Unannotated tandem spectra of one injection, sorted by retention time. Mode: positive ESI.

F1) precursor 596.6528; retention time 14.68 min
577.4875=284
578.8082=179
579.5522=999
580.4958=365

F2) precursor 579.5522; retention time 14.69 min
221.2653=197
239.2190=49
265.1849=81
283.2049=41
297.3716=110
309.2634=135
327.2791=999
328.3468=104
339.3418=46
341.3605=344
383.4005=63
385.2512=573
386.3191=111
491.5134=146
492.5632=50
535.6163=123

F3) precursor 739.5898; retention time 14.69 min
225.1419=115
356.3720=180
384.3442=293
406.4684=100
561.4857=96
569.5130=100
579.4811=257
597.5665=120
623.5457=104
645.5775=138
663.5723=245
679.5536=101
681.0378=191
681.6674=438
685.3891=154
703.4670=441
704.6091=163
719.6828=234
720.8192=283
721.6486=999
722.6176=389
737.6824=107

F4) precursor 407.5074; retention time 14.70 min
360.4150=999
361.4172=240

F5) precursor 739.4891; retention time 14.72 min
211.1067=86
225.2708=128
310.3586=106
356.3530=116
368.4152=214
369.3958=147
384.3611=233
569.4940=98
579.4449=258
597.6749=99
645.5371=189
663.6530=202
679.5349=91
681.5562=510
685.6400=116
703.5132=287
704.5003=102
719.6882=226
720.7449=242
721.6175=999
722.6513=310
737.7304=180

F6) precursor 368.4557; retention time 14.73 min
175.1806=55
223.2259=56
249.1086=42
269.2620=42
334.3988=70
349.4131=41
350.4253=999
351.3830=642
352.3652=96

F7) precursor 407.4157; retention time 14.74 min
360.3258=999
361.3438=267

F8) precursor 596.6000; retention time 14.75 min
577.4233=233
578.6119=122
579.5152=999
580.6085=372

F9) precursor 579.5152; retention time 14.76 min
133.0679=339
177.1797=222
265.3173=103
283.2114=43
309.2520=122
327.2415=999
328.2824=147
341.2870=269
342.3068=56
383.3803=78
385.2693=657
386.3908=102
491.5111=199
492.6013=59
533.5789=44
535.5336=94
536.6140=41

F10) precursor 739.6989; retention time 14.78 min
223.1478=97
355.3530=102
356.3127=161
368.3954=191
369.3668=160
384.4089=304
569.5682=146
579.5607=236
623.3203=110
645.5803=135
647.5952=93
663.6406=218
681.5463=441
682.6264=144
685.6012=165
703.7239=384
719.4848=191
720.7386=232
721.6454=999
722.6912=364
723.7088=118
737.6188=316

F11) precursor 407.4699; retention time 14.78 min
360.4177=999
361.3640=247

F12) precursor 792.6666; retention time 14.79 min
368.4550=42
406.3840=892
407.4247=999
408.4155=134

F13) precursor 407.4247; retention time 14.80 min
360.4100=959
361.4315=999

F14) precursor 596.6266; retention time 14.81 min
577.4920=251
578.7000=152
579.4893=999
580.5317=363

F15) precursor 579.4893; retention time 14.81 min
117.1502=45
133.0377=349
177.1313=345
221.1692=236
239.2058=64
265.2180=91
283.2546=41
309.2564=146
327.2035=999
328.3757=106
339.2431=41
341.2881=331
342.4237=59
383.2907=85
385.1982=573
386.2782=111
491.4904=216
492.5528=55
535.3010=188
536.5633=41

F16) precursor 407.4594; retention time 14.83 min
360.4034=999
361.4261=236

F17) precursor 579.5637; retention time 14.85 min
221.2635=204
239.2417=68
265.1849=114
297.2982=130
309.3098=116
327.2722=999
328.3204=147
341.3617=274
342.3616=59
383.3938=127
385.3476=611
386.4040=126
491.4297=185
492.5182=61
535.5701=103
536.5701=67
560.5899=46

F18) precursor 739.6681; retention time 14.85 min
310.3260=92
355.0456=99
356.2861=213
384.2860=460
521.5494=101
561.5483=127
579.4807=187
597.5505=142
633.5586=88
645.5872=155
663.6437=213
679.5711=98
681.5795=527
682.6664=115
703.6019=289
704.6296=125
719.6187=201
720.5820=287
721.5815=999
722.6251=265
723.6593=166
737.6451=132

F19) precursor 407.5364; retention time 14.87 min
360.4048=999
361.4042=227

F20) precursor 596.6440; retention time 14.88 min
577.4911=250
578.5084=103
579.5671=999
580.5527=348

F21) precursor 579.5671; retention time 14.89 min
133.1723=306
177.1600=287
221.2039=177
239.2917=64
265.2166=100
283.1529=70
309.2585=90
327.2432=999
328.2244=122
339.2562=52
341.2979=220
342.2930=52
383.4134=67
384.6780=48
385.3271=444
386.2364=106
491.4445=189
535.5437=122

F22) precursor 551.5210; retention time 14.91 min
117.1171=43
177.1391=281
221.1107=197
239.3036=54
265.3040=99
269.2701=92
283.3168=86
309.3858=148
313.2524=377
327.2659=999
328.4072=109
357.2024=627
358.3257=127
463.4495=269
464.5198=86
507.4729=161
508.5044=74
531.3295=50

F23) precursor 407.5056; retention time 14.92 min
360.4269=999
361.4321=277

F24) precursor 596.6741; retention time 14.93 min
577.5112=256
578.6432=130
579.4979=999
580.5137=347

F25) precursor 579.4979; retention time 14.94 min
133.0689=390
177.0729=299
221.1957=280
239.2758=70
265.2015=114
327.2827=999
328.3423=125
339.2413=71
341.3321=328
342.4093=65
383.2133=92
385.2492=644
386.3490=116
491.5619=235
535.5045=150

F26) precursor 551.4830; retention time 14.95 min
133.1628=478
177.1628=308
221.1083=198
239.2956=50
265.1522=110
269.2751=85
283.3345=103
309.2709=113
313.2492=383
327.2545=999
328.3702=126
357.2065=769
358.3063=176
445.3142=50
463.4678=235
464.5688=65
507.4184=163
508.5500=61
533.4875=41

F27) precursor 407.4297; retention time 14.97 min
361.4342=999
389.3735=49

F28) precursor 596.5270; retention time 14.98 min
327.3127=42
577.5261=282
578.6544=132
579.5505=999
580.5115=329

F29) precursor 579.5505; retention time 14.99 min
133.1645=378
177.0960=337
221.2153=230
239.1915=49
265.2301=139
297.3717=88
309.3394=125
327.2267=999
328.2685=119
339.3075=48
341.2267=364
342.3841=59
383.2387=122
385.3367=638
386.4236=132
491.4179=190
492.3615=50
535.5283=124
561.6453=41

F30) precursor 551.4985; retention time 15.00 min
133.1147=402
177.0883=297
221.0822=180
265.0846=112
283.3527=87
309.3166=150
313.2736=383
327.2769=999
328.3279=91
357.2132=635
358.2744=149
463.5467=230
507.4868=174
508.6187=56

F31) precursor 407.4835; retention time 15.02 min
360.4069=999

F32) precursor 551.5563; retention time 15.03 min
133.1041=434
177.0687=261
221.2187=211
239.2968=67
265.2265=102
269.2657=92
283.1904=78
309.2617=144
313.3282=368
314.2700=74
327.2513=999
328.2488=108
357.3093=639
358.3727=121
463.3555=242
464.4042=41
507.4811=181

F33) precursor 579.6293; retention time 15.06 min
133.1744=393
134.1143=42
221.2680=240
239.2845=55
265.2284=125
283.2222=79
297.3345=100
309.2284=118
327.2779=999
328.3074=137
339.2633=93
341.2962=282
342.3826=60
383.2753=100
384.3988=46
385.3228=567
386.3751=146
489.4071=45
491.4811=289
492.5160=83
535.4427=180

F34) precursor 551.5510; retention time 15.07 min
117.1060=45
133.1098=413
177.2004=259
221.1833=207
239.1865=40
265.2128=121
269.3080=95
283.2877=55
309.2376=136
313.3292=391
327.3185=999
328.3082=104
357.2962=686
358.3706=129
463.4930=258
464.4023=41
507.5485=165
508.5016=64

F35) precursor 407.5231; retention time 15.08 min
360.3535=999
361.4119=263

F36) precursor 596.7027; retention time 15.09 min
577.5060=320
578.6167=160
579.4965=999
580.4868=347

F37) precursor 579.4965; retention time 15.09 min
177.1605=282
221.2257=241
239.2668=61
265.2597=100
283.3396=59
297.3601=96
309.3329=101
327.3484=999
328.2791=139
339.3521=67
341.3134=311
342.3384=67
383.2397=90
385.2442=598
386.2866=129
473.2037=46
491.5423=184
533.5537=48
535.5759=149
536.6030=42

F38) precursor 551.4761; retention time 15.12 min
117.1521=64
133.1621=449
221.2540=230
239.2137=52
265.1982=106
269.1921=95
283.1863=73
309.2883=113
313.3051=409
314.3330=79
327.2386=999
328.2422=102
357.2624=733
358.3423=122
419.4238=45
463.4428=249
464.4463=65
507.4659=210
508.4692=55

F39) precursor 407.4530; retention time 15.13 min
360.3986=999
361.3822=267
362.3655=41

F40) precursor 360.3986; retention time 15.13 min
167.3409=999
193.4219=548
318.0714=307

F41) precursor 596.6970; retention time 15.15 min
327.2318=47
577.5133=355
578.8047=199
579.5427=999
580.4992=366

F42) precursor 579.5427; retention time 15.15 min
133.1388=433
177.2177=373
221.0851=225
239.1380=52
265.1223=101
283.3233=71
297.3636=104
309.2945=123
327.3101=999
328.2565=153
339.2278=72
340.7704=63
341.4190=309
342.3735=62
383.1760=160
385.2114=657
386.4287=87
489.5000=67
491.5021=225
492.5267=58
535.5223=109
560.6573=51

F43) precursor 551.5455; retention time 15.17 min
133.0894=443
177.1133=298
239.2494=43
265.3314=129
269.3385=68
283.3117=60
309.2508=142
313.2168=391
327.2263=999
328.2823=131
357.2162=634
358.3388=161
463.4312=240
464.5198=44
507.5150=161
508.5036=50

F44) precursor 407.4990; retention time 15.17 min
360.4378=999

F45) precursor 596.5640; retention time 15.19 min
577.4784=315
578.5188=117
579.4879=999
580.6101=320

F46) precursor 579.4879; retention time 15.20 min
133.1499=365
177.1779=303
221.2581=218
239.2231=95
265.2840=123
283.2776=72
297.3596=116
309.3392=141
327.2384=999
328.3211=145
339.2593=74
341.2336=351
342.3944=47
383.2927=95
384.6544=97
385.2850=422
386.3286=113
489.4693=54
491.4612=265
533.6274=60
535.4658=165

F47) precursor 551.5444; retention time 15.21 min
117.1468=52
133.0900=450
177.2247=291
265.3071=129
269.2835=116
283.2680=47
309.1768=126
313.2952=436
314.3109=72
327.2484=999
328.2921=108
357.2931=633
358.2478=116
463.4309=280
464.4702=48
507.4279=150
508.5183=60

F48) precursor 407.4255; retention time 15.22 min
360.3071=999
361.4464=231

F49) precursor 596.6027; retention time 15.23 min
577.5579=401
578.8018=192
579.5773=999
580.4948=372

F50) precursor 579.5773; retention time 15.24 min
133.1542=326
177.1109=247
221.1349=175
239.2169=65
265.2425=109
283.2995=68
297.3049=102
309.2383=103
327.2649=999
328.3697=131
341.3148=268
383.2495=134
385.1999=515
491.4922=171
535.5756=114
536.6218=44

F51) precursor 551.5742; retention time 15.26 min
177.2193=345
221.1759=216
239.1283=52
265.2665=90
269.2038=107
283.1488=59
309.2529=141
313.3648=373
314.3794=50
327.2293=999
328.2955=135
357.2336=644
358.3625=151
463.4995=234
464.3281=56
507.4156=135
508.5655=55

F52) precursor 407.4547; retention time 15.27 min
180.1222=149
195.1962=162
215.1979=129
239.2720=314
307.2460=73
313.6682=80
344.7100=134
345.3670=142
346.3790=91
347.1372=143
348.4052=133
349.2052=127
363.2936=140
377.3778=168
388.4486=748
390.3186=309
391.4022=771
405.3540=999

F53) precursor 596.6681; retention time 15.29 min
577.4568=308
578.4896=123
579.5374=999
580.5504=349

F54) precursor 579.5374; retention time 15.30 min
133.1115=308
239.1613=61
265.2059=110
283.2523=61
297.2528=76
309.2493=103
327.2897=999
328.3421=103
340.7886=79
341.4117=170
342.4164=69
383.2774=103
384.7047=77
385.4068=431
386.3618=57
489.4466=41
491.4779=192
533.5233=54
535.6445=101
536.5869=44

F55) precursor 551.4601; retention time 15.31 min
133.1496=433
177.2300=291
221.2770=197
239.2300=54
265.1875=120
269.3369=97
283.3129=51
309.3441=121
313.2522=350
314.3610=73
327.2620=999
328.3250=115
357.2495=680
358.3141=132
463.4107=229
464.4938=66
507.4415=181

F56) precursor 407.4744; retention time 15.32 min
360.3914=999
361.3365=257

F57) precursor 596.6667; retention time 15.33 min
577.4859=282
578.6528=142
579.4866=999
580.4857=321

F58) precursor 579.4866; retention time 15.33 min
133.1724=408
221.1497=210
239.2655=79
265.2669=98
309.3160=133
327.2664=999
328.3124=137
339.3423=61
341.1923=314
342.3200=65
383.3878=113
385.2537=515
386.2965=101
489.4608=41
491.5251=214
492.6857=52
535.4952=174
536.5825=42

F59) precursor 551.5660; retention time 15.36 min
177.2048=313
221.2268=230
239.2650=43
265.1949=111
283.2450=81
309.3861=118
313.2834=381
314.3878=76
327.2541=999
328.3772=136
357.2374=580
358.3563=129
463.4946=256
464.4483=60
507.4544=182
508.6134=48

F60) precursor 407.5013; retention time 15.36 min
360.4197=999
361.3742=256

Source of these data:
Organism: Halalkaliarchaeum desulfuricum
MS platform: LTQ XL
Setting: hypersaline lake isolate
Material: archaeal biomass lipid extract
Study: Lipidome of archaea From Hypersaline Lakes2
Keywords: amylolytic natronoarchaea, sulfur-respiring haloarchaea, hypersaline lakes, lipids, archaea
